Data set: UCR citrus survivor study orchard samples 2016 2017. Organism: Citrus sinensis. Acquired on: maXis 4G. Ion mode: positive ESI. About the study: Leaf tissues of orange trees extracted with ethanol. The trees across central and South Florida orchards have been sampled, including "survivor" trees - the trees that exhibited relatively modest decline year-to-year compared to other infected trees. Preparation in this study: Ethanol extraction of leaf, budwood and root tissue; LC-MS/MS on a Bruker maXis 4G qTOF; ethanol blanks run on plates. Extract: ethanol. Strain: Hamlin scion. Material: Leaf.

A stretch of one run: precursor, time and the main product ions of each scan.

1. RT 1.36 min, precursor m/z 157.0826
{106.9894, 3%}
{115.9596, 3%}
{116.9768, 3%}
{125.0010, 11%}
{128.9523, 5%}
{134.1244, 5%}
{138.0853, 3%}
{157.0851, 100%}

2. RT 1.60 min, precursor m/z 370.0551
{84.0800, 7%}
{85.0299, 7%}
{97.0636, 8%}
{98.9753, 7%}
{105.0563, 11%}
{117.0328, 9%}
{120.0801, 8%}
{124.9900, 5%}
{127.0431, 13%}
{130.0797, 6%}
{134.9449, 7%}
{145.0254, 12%}
{146.0280, 6%}
{153.1254, 6%}
{171.0585, 7%}
{177.0541, 100%}
{178.0560, 16%}
{193.0489, 6%}
{196.9896, 6%}
{207.0694, 6%}
{223.0417, 10%}
{231.0826, 8%}
{246.0454, 8%}
{248.9997, 7%}
{249.0946, 14%}
{259.1021, 6%}
{271.0933, 6%}
{275.0686, 7%}
{289.0670, 6%}
{307.0448, 7%}
{308.2000, 6%}
{326.0249, 7%}
{327.1579, 26%}
{341.1521, 6%}
{347.0122, 6%}
{354.8876, 13%}

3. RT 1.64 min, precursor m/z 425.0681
{105.0153, 5%}
{105.0394, 10%}
{107.0883, 6%}
{118.9714, 4%}
{136.0817, 5%}
{137.0570, 5%}
{146.0338, 4%}
{154.1947, 4%}
{177.0537, 7%}
{198.0794, 5%}
{208.0777, 5%}
{229.0929, 5%}
{232.9898, 5%}
{263.1128, 8%}
{264.0760, 5%}
{265.1433, 6%}
{269.0358, 5%}
{316.0272, 6%}
{327.0383, 6%}
{331.9678, 5%}
{335.0024, 8%}
{336.0331, 5%}
{337.0723, 5%}
{348.9670, 5%}
{355.1223, 5%}
{377.2810, 8%}
{381.0746, 4%}
{405.1232, 5%}
{406.1598, 5%}
{409.1812, 5%}
{414.2617, 5%}
{420.2034, 5%}
{423.0559, 9%}
{423.1204, 15%}
{423.1656, 32%}
{425.0683, 100%}

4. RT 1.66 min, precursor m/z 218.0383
{98.9759, 10%}
{105.0323, 100%}
{106.0383, 6%}
{110.9970, 4%}
{125.0584, 7%}
{128.9843, 5%}
{131.0329, 5%}
{133.1003, 6%}
{135.1180, 5%}
{137.0103, 7%}
{139.0381, 8%}
{142.9595, 3%}
{144.9771, 5%}
{148.9769, 6%}
{152.0358, 8%}
{156.9830, 4%}
{158.9918, 11%}
{160.9480, 6%}
{168.9982, 5%}
{170.0493, 6%}
{173.0839, 6%}
{174.9891, 9%}
{177.0033, 4%}
{179.0413, 5%}
{182.0462, 9%}
{184.0521, 7%}
{190.9851, 4%}
{193.0000, 7%}
{193.0526, 4%}
{202.0656, 7%}
{204.9859, 4%}
{205.0723, 4%}
{206.9755, 8%}
{211.0007, 6%}
{213.0083, 5%}
{213.9488, 4%}

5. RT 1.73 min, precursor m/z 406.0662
{116.0736, 2%}
{117.0312, 2%}
{123.0816, 2%}
{127.0373, 2%}
{145.0274, 30%}
{146.0324, 3%}
{149.0576, 3%}
{157.0685, 2%}
{162.0212, 7%}
{174.0959, 4%}
{177.0539, 100%}
{177.1213, 3%}
{178.0574, 5%}
{199.0362, 3%}
{215.0053, 2%}
{233.0275, 13%}
{240.0763, 2%}
{254.0041, 2%}
{259.1124, 4%}
{260.1149, 2%}
{261.1106, 2%}
{262.1056, 2%}
{267.0002, 2%}
{269.0320, 2%}
{272.1064, 2%}
{277.1187, 2%}
{279.1345, 3%}
{279.1598, 2%}
{308.9891, 2%}
{313.1219, 2%}
{331.1310, 4%}
{359.1901, 2%}
{381.0434, 2%}
{391.0751, 2%}
{393.1082, 2%}
{406.0625, 2%}

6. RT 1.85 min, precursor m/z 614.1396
{177.0456, 26%}
{294.0522, 24%}
{295.0604, 21%}
{308.0689, 31%}
{313.2898, 21%}
{325.0680, 29%}
{326.0680, 20%}
{334.0574, 22%}
{337.0650, 42%}
{355.0766, 31%}
{379.0793, 20%}
{380.0959, 23%}
{399.0418, 37%}
{407.0757, 26%}
{411.0401, 31%}
{423.0414, 24%}
{429.0456, 58%}
{441.0446, 60%}
{449.0521, 19%}
{457.1187, 35%}
{459.0588, 49%}
{479.0884, 22%}
{491.0970, 18%}
{497.1041, 57%}
{507.2250, 19%}
{509.1078, 37%}
{527.1202, 40%}
{531.0806, 61%}
{543.0839, 25%}
{577.1580, 54%}
{581.1290, 66%}
{595.1646, 24%}
{596.1622, 41%}
{599.1371, 100%}
{600.1431, 23%}
{614.1357, 61%}

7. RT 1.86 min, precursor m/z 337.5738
{85.0238, 12%}
{98.9756, 25%}
{116.9864, 11%}
{119.0525, 13%}
{147.0505, 11%}
{158.9962, 18%}
{177.0139, 19%}
{178.0271, 12%}
{185.0693, 14%}
{193.0165, 17%}
{209.0508, 11%}
{211.0645, 12%}
{215.0295, 15%}
{215.2258, 13%}
{216.0314, 15%}
{224.0343, 17%}
{227.0349, 12%}
{230.0277, 33%}
{245.0381, 18%}
{248.0354, 29%}
{253.0372, 11%}
{254.0409, 17%}
{257.0377, 28%}
{266.0446, 62%}
{275.0478, 12%}
{287.0513, 12%}
{292.0227, 12%}
{296.0732, 11%}
{307.0588, 16%}
{308.0539, 19%}
{317.0244, 11%}
{317.0615, 100%}
{318.0646, 11%}
{318.0851, 14%}
{319.0557, 12%}
{326.0733, 16%}

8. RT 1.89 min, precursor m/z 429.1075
{132.9589, 14%}
{138.0317, 11%}
{151.0727, 12%}
{165.0579, 12%}
{171.0340, 22%}
{174.0270, 12%}
{177.0415, 13%}
{184.0326, 23%}
{187.0276, 11%}
{189.0414, 29%}
{189.0842, 13%}
{220.0540, 12%}
{223.0064, 13%}
{235.1018, 18%}
{253.1105, 35%}
{261.0798, 14%}
{271.0320, 11%}
{271.1208, 100%}
{272.1021, 12%}
{272.1248, 30%}
{273.0526, 15%}
{295.1245, 11%}
{297.1047, 19%}
{315.1084, 79%}
{316.1126, 50%}
{346.1255, 12%}
{359.0836, 15%}
{364.0887, 12%}
{383.1069, 12%}
{384.1441, 14%}
{389.1382, 18%}
{402.0946, 13%}
{411.9859, 12%}
{415.1123, 12%}
{427.1060, 16%}
{427.1953, 21%}

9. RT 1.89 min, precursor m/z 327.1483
{95.0382, 13%}
{97.0635, 14%}
{105.0625, 11%}
{119.0867, 13%}
{149.0567, 15%}
{153.1252, 14%}
{157.0351, 11%}
{157.0987, 11%}
{159.1146, 27%}
{163.0788, 15%}
{167.0717, 20%}
{177.0528, 23%}
{183.0836, 22%}
{187.1117, 11%}
{190.1030, 12%}
{205.1201, 100%}
{213.0547, 19%}
{223.1336, 79%}
{224.1379, 13%}
{225.0920, 20%}
{239.0778, 23%}
{241.0425, 12%}
{244.0749, 14%}
{247.0649, 11%}
{257.1208, 12%}
{259.1003, 15%}
{271.1003, 19%}
{275.0347, 11%}
{285.0570, 12%}
{285.1129, 37%}
{286.9766, 13%}
{295.1207, 14%}
{297.0867, 17%}
{297.1078, 18%}
{298.1022, 12%}
{309.1276, 26%}

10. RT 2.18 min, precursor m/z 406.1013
{85.0229, 9%}
{87.0810, 12%}
{117.0287, 9%}
{129.0547, 9%}
{145.0292, 10%}
{147.0623, 9%}
{169.0479, 10%}
{177.0554, 22%}
{179.0695, 10%}
{191.0235, 9%}
{197.1341, 11%}
{202.9966, 10%}
{219.0142, 9%}
{223.0212, 12%}
{225.1440, 11%}
{240.0755, 10%}
{249.8795, 13%}
{259.0481, 10%}
{261.0501, 23%}
{283.0846, 9%}
{285.1215, 9%}
{289.1913, 11%}
{303.0875, 21%}
{325.0810, 18%}
{328.0660, 9%}
{333.0768, 11%}
{345.0831, 9%}
{368.8987, 11%}
{369.0222, 11%}
{377.0493, 25%}
{393.0535, 14%}
{395.0641, 22%}
{396.0767, 10%}
{397.0936, 10%}
{401.0549, 12%}
{406.1036, 100%}

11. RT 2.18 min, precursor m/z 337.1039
{85.0300, 8%}
{103.0454, 11%}
{127.0370, 16%}
{143.0019, 8%}
{147.0258, 8%}
{150.0512, 8%}
{159.0130, 11%}
{176.9899, 7%}
{177.0114, 9%}
{189.0491, 7%}
{193.0255, 8%}
{200.0207, 8%}
{201.0061, 11%}
{203.0323, 6%}
{207.0160, 6%}
{226.9051, 8%}
{231.0511, 9%}
{245.0253, 8%}
{257.2413, 8%}
{266.0435, 18%}
{274.9322, 7%}
{281.0457, 9%}
{290.1015, 8%}
{291.0577, 9%}
{308.0489, 15%}
{310.9163, 7%}
{312.9245, 7%}
{313.0716, 14%}
{317.0547, 14%}
{323.1061, 9%}
{325.0957, 7%}
{326.0588, 15%}
{331.0461, 7%}
{334.9928, 7%}
{335.2118, 6%}
{337.1069, 100%}

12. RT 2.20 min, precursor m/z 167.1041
{84.9594, 60%}
{85.0869, 5%}
{91.9924, 11%}
{102.9676, 9%}
{109.0310, 6%}
{125.9884, 13%}
{133.9766, 10%}
{137.0231, 11%}
{143.9975, 27%}
{145.9890, 9%}
{151.9985, 9%}
{161.9456, 7%}
{167.1046, 100%}

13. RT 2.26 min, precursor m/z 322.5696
{97.0226, 7%}
{98.9743, 12%}
{115.0371, 10%}
{146.9996, 7%}
{165.0078, 8%}
{182.0170, 9%}
{186.0273, 7%}
{197.0241, 7%}
{206.0458, 8%}
{209.0263, 9%}
{218.0294, 9%}
{221.0442, 7%}
{223.0902, 8%}
{223.2132, 10%}
{227.0637, 8%}
{231.0171, 11%}
{245.0434, 36%}
{254.0408, 37%}
{258.0180, 8%}
{266.0324, 8%}
{269.0490, 8%}
{273.0293, 9%}
{275.0567, 14%}
{283.0254, 14%}
{293.0095, 8%}
{295.0553, 7%}
{296.0676, 11%}
{302.0524, 31%}
{307.1757, 7%}
{309.0665, 9%}
{311.0201, 8%}
{311.0669, 63%}
{313.0688, 20%}
{320.0319, 12%}
{320.0659, 100%}
{321.0612, 9%}

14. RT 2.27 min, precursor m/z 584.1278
{175.0361, 15%}
{214.9556, 9%}
{239.0916, 9%}
{247.0919, 9%}
{255.0718, 9%}
{256.0702, 9%}
{271.0604, 9%}
{284.0651, 18%}
{287.0458, 11%}
{297.0721, 12%}
{309.0734, 10%}
{313.0711, 30%}
{323.0982, 9%}
{341.0184, 12%}
{343.0811, 10%}
{355.0942, 13%}
{372.0258, 9%}
{377.0639, 14%}
{387.0368, 53%}
{399.0328, 12%}
{405.0513, 26%}
{406.0610, 10%}
{417.0538, 9%}
{433.1140, 36%}
{435.0550, 11%}
{437.0946, 9%}
{455.1036, 59%}
{458.0905, 9%}
{467.0877, 10%}
{473.0946, 9%}
{489.0718, 18%}
{501.1336, 11%}
{520.6087, 9%}
{565.1638, 21%}
{581.1837, 9%}
{584.1303, 100%}

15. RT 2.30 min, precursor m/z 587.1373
{83.0464, 12%}
{119.0845, 15%}
{121.9882, 14%}
{149.0550, 12%}
{167.0610, 15%}
{175.0353, 17%}
{188.0385, 11%}
{195.1346, 12%}
{207.0639, 41%}
{214.1288, 12%}
{322.1088, 17%}
{324.0092, 12%}
{335.0272, 12%}
{376.0784, 14%}
{380.0823, 16%}
{387.0483, 12%}
{388.8885, 12%}
{389.0869, 16%}
{390.0781, 16%}
{398.0526, 12%}
{402.4872, 13%}
{422.1968, 13%}
{423.2233, 15%}
{433.1079, 15%}
{437.0889, 35%}
{455.0931, 23%}
{457.2266, 16%}
{503.0409, 13%}
{520.0921, 12%}
{533.5452, 16%}
{540.5953, 15%}
{565.1710, 15%}
{584.1814, 16%}
{584.6257, 59%}
{585.1160, 39%}
{587.1447, 100%}

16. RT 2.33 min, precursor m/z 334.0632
{120.0824, 37%}
{145.0260, 32%}
{145.0476, 58%}
{149.0601, 100%}
{156.9779, 58%}
{164.1092, 53%}
{173.1271, 37%}
{175.0309, 44%}
{177.0087, 41%}
{192.0742, 36%}
{196.0662, 44%}
{209.1510, 39%}
{212.9887, 32%}
{213.1093, 49%}
{234.9019, 56%}
{237.0302, 34%}
{250.0451, 39%}
{254.9291, 36%}
{255.1131, 46%}
{261.0241, 44%}
{263.9956, 42%}
{267.0492, 37%}
{270.9706, 46%}
{273.0788, 61%}
{276.9165, 32%}
{299.0465, 42%}
{305.1880, 41%}
{307.2621, 58%}
{308.9080, 37%}
{309.0788, 37%}
{310.1081, 51%}
{312.9354, 39%}
{315.7145, 58%}
{325.0664, 80%}
{332.0895, 63%}
{332.1334, 34%}

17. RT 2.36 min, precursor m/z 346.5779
{85.0235, 10%}
{107.0851, 9%}
{117.9867, 11%}
{135.0667, 9%}
{138.0503, 8%}
{149.0618, 9%}
{170.9724, 9%}
{177.0552, 17%}
{178.0537, 7%}
{179.0041, 12%}
{194.0555, 10%}
{196.0558, 13%}
{199.0260, 9%}
{203.0200, 9%}
{219.0170, 21%}
{220.0257, 9%}
{220.8409, 18%}
{233.0429, 11%}
{234.9904, 9%}
{236.9820, 8%}
{243.1665, 8%}
{260.0364, 9%}
{266.9444, 10%}
{271.0978, 12%}
{276.9991, 17%}
{287.0238, 15%}
{287.0543, 100%}
{288.0537, 12%}
{305.0059, 10%}
{316.0916, 9%}
{317.1057, 13%}
{326.0704, 50%}
{330.9106, 10%}
{334.0664, 36%}
{335.0722, 30%}
{345.0504, 10%}

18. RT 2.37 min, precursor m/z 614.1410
{85.0254, 5%}
{129.0562, 4%}
{147.0658, 3%}
{153.0187, 4%}
{177.0552, 3%}
{287.0536, 100%}
{288.0565, 14%}
{303.0427, 5%}
{303.0882, 12%}
{304.0923, 6%}
{309.0392, 2%}
{324.9950, 7%}
{327.0793, 2%}
{331.0988, 3%}
{343.0096, 3%}
{361.0243, 17%}
{362.0266, 5%}
{368.0798, 3%}
{379.0351, 30%}
{380.0329, 9%}
{381.1224, 3%}
{403.0327, 3%}
{409.0778, 3%}
{449.1075, 19%}
{450.1173, 5%}
{460.0876, 2%}
{466.1431, 3%}
{469.0510, 3%}
{484.2259, 2%}
{487.0468, 5%}
{561.0634, 2%}
{587.2126, 4%}
{589.9804, 3%}
{595.1636, 15%}
{596.1716, 4%}
{614.1413, 20%}

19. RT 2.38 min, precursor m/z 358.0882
{110.9776, 3%}
{111.0410, 2%}
{142.9984, 8%}
{144.9816, 2%}
{146.9910, 2%}
{153.0162, 2%}
{161.0125, 3%}
{177.0083, 5%}
{185.0121, 3%}
{201.0086, 3%}
{203.0175, 5%}
{219.0170, 9%}
{221.0318, 4%}
{229.0856, 2%}
{237.0290, 2%}
{243.1126, 2%}
{248.8634, 2%}
{260.9114, 2%}
{271.0872, 2%}
{277.0488, 2%}
{278.0500, 4%}
{287.0555, 100%}
{288.0567, 14%}
{289.0558, 3%}
{291.0393, 3%}
{305.0552, 3%}
{313.0855, 2%}
{317.0563, 9%}
{318.0871, 2%}
{326.0665, 49%}
{327.0647, 4%}
{335.0694, 14%}
{338.0876, 3%}
{339.1216, 3%}
{343.0163, 5%}
{347.0718, 5%}

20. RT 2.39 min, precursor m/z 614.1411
{85.0278, 6%}
{153.0513, 6%}
{177.0498, 14%}
{178.0577, 5%}
{179.0801, 5%}
{207.1442, 5%}
{208.0714, 5%}
{223.1003, 5%}
{231.0515, 4%}
{255.1358, 5%}
{281.0263, 4%}
{287.0528, 100%}
{288.0536, 15%}
{303.0505, 5%}
{303.0856, 13%}
{305.0938, 4%}
{323.0766, 4%}
{331.1048, 11%}
{343.0151, 5%}
{361.0276, 10%}
{365.0090, 4%}
{379.0348, 15%}
{380.0302, 8%}
{396.1600, 6%}
{414.3594, 4%}
{415.0852, 4%}
{447.0596, 6%}
{449.1044, 21%}
{450.1065, 5%}
{465.1349, 7%}
{525.6213, 5%}
{572.1859, 4%}
{595.1631, 20%}
{596.1655, 6%}
{597.1628, 4%}
{614.1474, 19%}

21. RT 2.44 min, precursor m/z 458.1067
{95.0480, 7%}
{123.0109, 7%}
{127.0366, 10%}
{129.0562, 8%}
{131.0861, 7%}
{137.1247, 8%}
{142.9780, 8%}
{146.0108, 8%}
{159.0230, 8%}
{159.0486, 7%}
{181.0482, 12%}
{193.0468, 6%}
{196.0627, 6%}
{204.1203, 7%}
{208.1075, 6%}
{210.1132, 6%}
{229.0903, 20%}
{230.0456, 6%}
{241.0696, 100%}
{242.0689, 9%}
{251.1290, 8%}
{252.9893, 7%}
{261.0697, 7%}
{307.1029, 6%}
{313.0735, 6%}
{314.0836, 7%}
{317.0445, 6%}
{328.0539, 6%}
{330.0260, 6%}
{332.0802, 7%}
{335.1423, 6%}
{376.0457, 7%}
{395.0635, 8%}
{400.9926, 6%}
{417.0337, 7%}
{456.0235, 6%}

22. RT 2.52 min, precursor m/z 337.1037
{99.1010, 8%}
{116.9838, 5%}
{135.0440, 5%}
{145.0502, 5%}
{153.0169, 5%}
{174.9653, 4%}
{189.9746, 4%}
{199.0755, 8%}
{201.0111, 3%}
{207.0633, 9%}
{212.9214, 4%}
{217.9918, 4%}
{219.0130, 5%}
{232.0588, 6%}
{239.0175, 5%}
{252.1325, 5%}
{256.0971, 7%}
{289.1377, 4%}
{294.8951, 8%}
{294.9180, 8%}
{296.0789, 7%}
{296.1176, 6%}
{303.0394, 4%}
{305.0958, 14%}
{308.0257, 5%}
{312.9404, 4%}
{314.9185, 7%}
{315.1057, 5%}
{319.0724, 5%}
{319.1400, 5%}
{325.3941, 3%}
{333.1085, 3%}
{335.0680, 3%}
{337.1048, 100%}

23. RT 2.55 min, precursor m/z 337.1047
{106.0342, 4%}
{113.0614, 5%}
{121.1057, 5%}
{124.0379, 4%}
{130.9999, 3%}
{133.1001, 5%}
{134.0617, 12%}
{145.0254, 4%}
{170.9971, 6%}
{182.0231, 7%}
{184.9932, 4%}
{193.0404, 4%}
{207.0694, 4%}
{229.0342, 4%}
{229.0863, 7%}
{248.0812, 8%}
{255.7797, 6%}
{271.0726, 5%}
{273.0176, 6%}
{273.0759, 13%}
{274.0847, 4%}
{277.9087, 5%}
{283.0983, 8%}
{284.1594, 4%}
{294.9088, 7%}
{298.0923, 12%}
{312.9196, 6%}
{317.1400, 4%}
{318.0424, 5%}
{318.0813, 5%}
{327.0081, 8%}
{328.0876, 12%}
{329.1494, 11%}
{330.9321, 5%}
{333.0527, 4%}
{337.1068, 100%}

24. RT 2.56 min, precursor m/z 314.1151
{81.0656, 11%}
{99.0782, 11%}
{106.0389, 8%}
{115.0364, 9%}
{119.0091, 9%}
{138.0651, 12%}
{139.0383, 8%}
{145.0977, 8%}
{149.0323, 8%}
{149.0577, 100%}
{164.9876, 9%}
{175.0354, 8%}
{176.0303, 11%}
{177.0491, 10%}
{184.0261, 9%}
{192.9596, 14%}
{208.9606, 8%}
{215.0540, 8%}
{243.0734, 9%}
{257.0443, 8%}
{261.0846, 13%}
{266.9080, 11%}
{268.0486, 8%}
{269.1143, 10%}
{271.1021, 8%}
{272.1015, 9%}
{273.0865, 9%}
{285.0067, 9%}
{285.0938, 10%}
{288.0543, 9%}
{289.1253, 9%}
{291.9004, 8%}
{293.9694, 10%}
{295.0883, 9%}
{297.1389, 16%}
{303.0539, 12%}

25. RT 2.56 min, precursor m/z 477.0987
{83.0363, 5%}
{85.0268, 5%}
{88.0782, 4%}
{109.0260, 7%}
{127.0350, 7%}
{135.1122, 6%}
{145.0500, 8%}
{182.9941, 6%}
{191.0220, 6%}
{201.0077, 12%}
{213.1723, 4%}
{219.0168, 7%}
{225.0020, 4%}
{227.0870, 5%}
{227.1671, 10%}
{237.0232, 5%}
{241.0474, 5%}
{242.0217, 4%}
{245.0691, 5%}
{247.0601, 5%}
{251.0654, 9%}
{279.0524, 5%}
{301.9047, 6%}
{303.0499, 100%}
{304.0546, 27%}
{315.1660, 6%}
{363.0588, 9%}
{377.0247, 6%}
{378.0399, 6%}
{381.0809, 5%}
{387.0520, 7%}
{395.0165, 10%}
{405.0734, 12%}
{407.1183, 5%}
{446.0932, 7%}
{477.1050, 42%}

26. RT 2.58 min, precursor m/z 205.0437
{105.0665, 8%}
{111.9802, 3%}
{127.0369, 13%}
{128.9779, 5%}
{134.0523, 9%}
{162.0418, 7%}
{171.0465, 15%}
{172.0230, 9%}
{177.0064, 7%}
{178.0599, 7%}
{179.0487, 7%}
{184.9620, 7%}
{185.9276, 4%}
{191.0225, 5%}
{192.0501, 7%}
{193.0241, 5%}
{198.0416, 7%}
{201.0451, 3%}
{205.0438, 100%}

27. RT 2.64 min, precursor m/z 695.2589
{217.0600, 13%}
{239.0029, 17%}
{242.0057, 16%}
{243.0428, 29%}
{281.1022, 55%}
{282.1105, 21%}
{299.1171, 100%}
{299.7421, 14%}
{317.1319, 45%}
{318.0679, 13%}
{318.1331, 20%}
{323.1248, 28%}
{327.1483, 17%}
{335.1193, 20%}
{341.1314, 27%}
{353.0516, 15%}
{367.1033, 16%}
{385.1136, 45%}
{388.0462, 16%}
{403.1205, 35%}
{408.9954, 14%}
{425.2355, 14%}
{471.1156, 30%}
{489.1310, 18%}
{505.2449, 24%}
{523.2650, 21%}
{524.2737, 20%}
{550.0915, 16%}
{565.2669, 25%}
{575.0925, 13%}
{582.4310, 21%}
{591.2529, 27%}
{610.2850, 18%}
{692.2308, 16%}
{693.1743, 13%}
{695.2621, 28%}

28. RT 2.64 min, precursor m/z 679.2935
{129.1023, 11%}
{141.0954, 10%}
{149.1027, 10%}
{152.0680, 12%}
{160.0732, 15%}
{162.1350, 13%}
{175.0356, 10%}
{177.0551, 10%}
{251.0309, 15%}
{260.0391, 12%}
{271.0619, 15%}
{272.0603, 11%}
{272.0975, 14%}
{305.1197, 12%}
{315.0592, 11%}
{351.1429, 100%}
{352.1397, 12%}
{363.0369, 11%}
{369.1320, 21%}
{396.9998, 14%}
{427.0979, 11%}
{435.9654, 13%}
{449.1143, 11%}
{511.0864, 11%}
{511.1843, 13%}
{512.1847, 12%}
{516.3428, 15%}
{521.5851, 13%}
{547.2344, 11%}
{570.6283, 14%}
{578.2762, 13%}
{595.1409, 11%}
{635.1301, 14%}
{676.8979, 13%}
{676.9576, 10%}
{677.1700, 54%}

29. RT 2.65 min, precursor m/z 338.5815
{110.1064, 5%}
{129.0477, 6%}
{140.9789, 7%}
{142.9996, 5%}
{145.0519, 6%}
{147.0615, 6%}
{154.0201, 10%}
{174.9737, 6%}
{177.0542, 6%}
{187.0289, 5%}
{194.9958, 9%}
{199.9599, 7%}
{202.9728, 5%}
{203.0055, 5%}
{215.0692, 6%}
{219.0163, 17%}
{227.0381, 11%}
{229.0685, 9%}
{241.0450, 7%}
{245.0283, 5%}
{251.0437, 6%}
{253.0925, 5%}
{257.0455, 7%}
{270.9360, 5%}
{271.0608, 100%}
{272.0612, 9%}
{278.1316, 5%}
{287.0421, 10%}
{293.0736, 8%}
{309.0592, 7%}
{309.2437, 7%}
{317.0582, 5%}
{318.0690, 21%}
{321.0577, 10%}
{327.0726, 14%}
{334.0584, 8%}

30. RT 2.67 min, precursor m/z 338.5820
{98.9738, 18%}
{112.9896, 13%}
{140.9858, 12%}
{149.0344, 22%}
{163.1413, 13%}
{165.0064, 15%}
{178.0494, 21%}
{187.0409, 13%}
{190.0321, 18%}
{191.0239, 15%}
{198.0788, 12%}
{201.0659, 14%}
{203.0165, 11%}
{207.0412, 16%}
{207.0596, 12%}
{214.0651, 12%}
{220.8733, 18%}
{228.0296, 12%}
{229.0892, 13%}
{237.0266, 36%}
{249.0061, 21%}
{249.0418, 18%}
{260.0363, 15%}
{271.0599, 100%}
{272.0657, 21%}
{279.1109, 13%}
{281.9609, 20%}
{282.8398, 12%}
{294.0680, 19%}
{295.9057, 16%}
{296.9176, 21%}
{303.0936, 15%}
{314.9239, 12%}
{318.0671, 35%}
{333.0893, 13%}
{336.8963, 19%}

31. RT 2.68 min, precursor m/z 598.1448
{126.0131, 5%}
{145.0459, 4%}
{153.0179, 4%}
{177.0547, 7%}
{185.0168, 4%}
{194.0117, 5%}
{218.0498, 5%}
{220.9904, 5%}
{239.0237, 5%}
{261.1268, 5%}
{271.0612, 100%}
{272.0606, 11%}
{273.0688, 6%}
{287.0559, 10%}
{288.0497, 5%}
{289.2931, 4%}
{293.0376, 8%}
{303.0953, 7%}
{309.0027, 5%}
{313.1638, 5%}
{327.0123, 17%}
{331.1057, 4%}
{337.1020, 24%}
{338.1060, 7%}
{345.0273, 23%}
{355.0140, 4%}
{363.0398, 12%}
{412.0388, 7%}
{433.1101, 27%}
{447.0937, 6%}
{450.1546, 4%}
{465.1391, 5%}
{501.0621, 5%}
{561.3284, 5%}
{579.1774, 12%}
{595.2499, 4%}

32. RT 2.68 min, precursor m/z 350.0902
{83.0550, 4%}
{85.0267, 5%}
{126.9960, 3%}
{131.0039, 3%}
{132.1023, 2%}
{140.9846, 5%}
{185.0145, 3%}
{197.0160, 2%}
{203.0210, 3%}
{214.0279, 3%}
{215.0285, 3%}
{219.0263, 3%}
{219.0550, 2%}
{221.0334, 3%}
{229.0796, 2%}
{231.9492, 2%}
{241.1029, 3%}
{245.0459, 2%}
{245.1284, 2%}
{257.0451, 2%}
{262.0677, 3%}
{263.0424, 3%}
{270.9884, 2%}
{271.0600, 100%}
{271.8244, 3%}
{272.0620, 24%}
{273.0606, 5%}
{286.9256, 2%}
{289.0214, 2%}
{292.9224, 2%}
{309.0301, 2%}
{309.0708, 7%}
{318.0670, 21%}
{327.0732, 15%}
{341.0752, 6%}
{345.0311, 6%}

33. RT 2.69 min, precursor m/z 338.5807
{74.9524, 26%}
{122.1086, 40%}
{127.9957, 30%}
{129.0568, 28%}
{135.1131, 35%}
{136.0749, 27%}
{147.0020, 24%}
{153.0143, 24%}
{155.0862, 29%}
{161.0035, 30%}
{164.0700, 21%}
{174.9890, 18%}
{177.0556, 22%}
{215.1604, 24%}
{220.9309, 26%}
{242.0717, 20%}
{243.0387, 20%}
{245.0514, 25%}
{254.0285, 26%}
{254.8821, 28%}
{255.0248, 28%}
{263.0027, 20%}
{265.0583, 18%}
{271.0611, 100%}
{272.0612, 20%}
{275.9807, 32%}
{287.0403, 46%}
{287.7966, 32%}
{296.9176, 32%}
{300.3040, 55%}
{312.8590, 22%}
{314.0346, 23%}
{314.8986, 20%}
{318.0817, 40%}
{327.0681, 38%}
{329.0855, 29%}

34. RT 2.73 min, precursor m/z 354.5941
{81.0371, 8%}
{84.9621, 9%}
{126.9676, 7%}
{149.8072, 8%}
{153.0173, 34%}
{177.0042, 8%}
{177.0548, 39%}
{185.0134, 21%}
{191.1395, 10%}
{205.0590, 8%}
{207.0403, 7%}
{208.1009, 11%}
{215.0325, 8%}
{221.0383, 13%}
{243.0987, 11%}
{252.0824, 11%}
{253.0012, 8%}
{257.0262, 7%}
{258.0457, 8%}
{259.0315, 8%}
{260.9069, 8%}
{261.2887, 8%}
{287.0446, 17%}
{301.0692, 13%}
{303.0789, 39%}
{304.0820, 15%}
{305.0541, 7%}
{313.0246, 13%}
{325.0326, 7%}
{325.0751, 40%}
{326.0684, 8%}
{327.0324, 8%}
{333.0524, 9%}
{334.0811, 79%}
{343.0850, 100%}
{344.0864, 8%}

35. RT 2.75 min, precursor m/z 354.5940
{119.1559, 12%}
{144.0660, 11%}
{153.0161, 49%}
{153.1152, 9%}
{154.0210, 17%}
{155.0268, 9%}
{156.9827, 10%}
{163.0303, 9%}
{177.0572, 13%}
{178.0555, 12%}
{179.0308, 12%}
{182.9761, 9%}
{182.9973, 9%}
{189.0027, 14%}
{193.0210, 13%}
{208.0418, 10%}
{219.0144, 25%}
{221.0316, 17%}
{237.0221, 10%}
{242.0118, 12%}
{243.0709, 9%}
{248.0469, 14%}
{259.0529, 14%}
{261.0551, 14%}
{270.0597, 10%}
{303.0868, 79%}
{304.0932, 30%}
{325.0747, 81%}
{325.8051, 14%}
{326.0127, 12%}
{331.0506, 13%}
{334.0783, 100%}
{334.3247, 14%}
{335.0827, 13%}
{343.0806, 73%}
{344.0915, 11%}

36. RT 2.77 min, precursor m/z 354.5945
{85.0272, 10%}
{116.9828, 6%}
{118.0394, 4%}
{134.9945, 4%}
{142.9986, 5%}
{145.0327, 4%}
{147.0474, 5%}
{149.0114, 6%}
{153.0170, 6%}
{154.0217, 6%}
{170.9742, 4%}
{173.9937, 4%}
{177.0525, 9%}
{178.0551, 4%}
{179.0298, 6%}
{197.0369, 5%}
{201.0087, 6%}
{203.0199, 17%}
{221.0188, 4%}
{221.9981, 5%}
{234.9956, 8%}
{261.0514, 4%}
{274.0755, 4%}
{279.0593, 5%}
{301.7539, 5%}
{303.0883, 30%}
{304.0806, 5%}
{309.2179, 4%}
{324.1880, 5%}
{325.0765, 53%}
{326.0184, 4%}
{334.0806, 45%}
{335.0884, 4%}
{343.0874, 100%}
{344.0865, 4%}
{348.1154, 4%}

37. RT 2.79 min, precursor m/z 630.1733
{85.0273, 13%}
{129.0541, 6%}
{147.0656, 11%}
{153.0176, 19%}
{177.0532, 12%}
{179.0317, 5%}
{195.0241, 10%}
{207.0574, 6%}
{263.0545, 5%}
{286.0500, 9%}
{301.0712, 57%}
{302.0748, 9%}
{303.0858, 100%}
{304.0901, 23%}
{305.0855, 7%}
{325.0714, 7%}
{331.1056, 9%}
{344.0288, 6%}
{345.0212, 5%}
{345.0948, 6%}
{375.0352, 6%}
{377.0529, 19%}
{395.0648, 18%}
{431.1298, 8%}
{449.1429, 27%}
{463.1272, 10%}
{465.1364, 10%}
{466.1390, 6%}
{476.1166, 16%}
{479.1322, 5%}
{485.0713, 5%}
{609.1833, 5%}
{611.1999, 26%}
{612.1866, 5%}
{628.1544, 9%}
{630.1718, 68%}

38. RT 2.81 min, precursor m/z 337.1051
{81.0312, 4%}
{85.0190, 4%}
{90.0410, 5%}
{205.0795, 4%}
{207.0619, 3%}
{215.0695, 4%}
{253.0643, 3%}
{257.0454, 4%}
{264.0139, 2%}
{276.9095, 5%}
{286.0552, 10%}
{295.0802, 4%}
{301.0744, 11%}
{312.8972, 5%}
{312.9297, 7%}
{313.9079, 5%}
{314.9280, 9%}
{317.9347, 7%}
{329.1440, 5%}
{331.1004, 6%}
{331.1382, 7%}
{331.2236, 3%}
{337.1044, 100%}

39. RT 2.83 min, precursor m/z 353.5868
{103.0393, 10%}
{121.0591, 12%}
{127.0347, 11%}
{149.0086, 12%}
{160.9964, 10%}
{161.9979, 9%}
{164.0038, 10%}
{169.0355, 12%}
{175.1463, 13%}
{177.0519, 11%}
{189.7947, 11%}
{191.0703, 12%}
{192.0522, 14%}
{201.0142, 10%}
{203.0310, 13%}
{208.9906, 11%}
{218.9834, 10%}
{225.0730, 13%}
{237.0215, 13%}
{239.0094, 19%}
{248.9338, 14%}
{253.0488, 14%}
{264.0780, 11%}
{273.0240, 11%}
{276.9326, 10%}
{286.0475, 16%}
{287.0468, 24%}
{289.0544, 10%}
{291.0576, 10%}
{301.0409, 17%}
{301.0719, 100%}
{302.0785, 37%}
{303.0685, 11%}
{311.0197, 11%}
{333.0580, 17%}
{350.0988, 13%}

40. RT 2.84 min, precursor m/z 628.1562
{111.1206, 13%}
{139.1108, 25%}
{174.1398, 12%}
{175.0381, 15%}
{177.0499, 25%}
{189.0905, 19%}
{219.0980, 36%}
{257.1346, 12%}
{261.0518, 12%}
{286.0464, 17%}
{301.0248, 13%}
{301.0675, 100%}
{302.0733, 13%}
{303.0812, 32%}
{304.0921, 14%}
{305.2437, 32%}
{323.2450, 21%}
{325.2835, 14%}
{331.1074, 28%}
{333.1067, 12%}
{341.2744, 25%}
{342.0092, 13%}
{360.2964, 12%}
{375.0400, 25%}
{393.0487, 23%}
{397.0443, 13%}
{400.1532, 12%}
{401.1976, 17%}
{414.0670, 19%}
{414.1259, 12%}
{419.2200, 12%}
{466.1243, 13%}
{479.1206, 13%}
{597.1115, 12%}
{609.1863, 25%}
{625.2151, 17%}
